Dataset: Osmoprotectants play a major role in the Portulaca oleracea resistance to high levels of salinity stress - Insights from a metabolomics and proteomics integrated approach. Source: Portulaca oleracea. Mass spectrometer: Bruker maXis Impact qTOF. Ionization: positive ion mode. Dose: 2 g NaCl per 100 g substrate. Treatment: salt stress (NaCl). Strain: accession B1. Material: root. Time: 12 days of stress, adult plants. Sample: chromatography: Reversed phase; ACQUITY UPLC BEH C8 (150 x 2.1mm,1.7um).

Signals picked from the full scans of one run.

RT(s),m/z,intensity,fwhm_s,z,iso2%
894,323.1,1.5e3,25,-,-
894,335.3,2.3e3,6,-,-
894,291.3,1.5e3,3,-,-
895,99.0,1.3e3,5,-,-
896,309.1,1.5e3,4,-,-
899,378.2,1.3e3,2,-,-
899,312.4,1.3e3,8,-,-
900,85.1,2.1e3,8,-,-
900,330.2,1.3e3,2,-,-
900,281.2,1.8e3,2,-,-
901,345.1,2.0e3,7,-,-
901,141.2,2.0e3,8,-,-
901,522.1,1.5e3,4,-,-
901,360.1,1.7e3,8,-,-
901,228.2,1.6e3,4,-,-
901,378.2,1.2e3,2,-,-
902,280.2,1.7e3,7,-,-
902,263.2,1.3e3,3,-,-
902,100.1,2.1e3,15,-,-
903,383.2,2.0e3,3,-,-
904,162.0,1.5e3,5,-,-
904,130.2,1.1e3,6,-,-
905,340.3,1.5e3,3,-,-
905,162.0,1.5e3,3,-,-
905,278.0,1.6e3,2,-,-
906,321.3,1.9e3,10,-,-
906,481.0,1.2e3,2,-,-
906,420.1,2.0e3,4,-,-
906,447.2,1.7e3,2,-,-
906,318.1,1.7e3,5,-,-
906,294.1,1.7e3,3,-,-
906,316.6,1.4e3,2,-,-
907,288.1,1.5e3,2,-,-
907,446.7,1.5e3,2,-,-
907,228.2,1.3e3,4,-,-
908,141.1,1.9e3,44,-,-
908,116.0,1.8e3,9,-,-
908,121.1,1.5e3,2,-,-
909,368.4,2.5e3,31,-,-
909,273.2,2.3e3,5,-,-
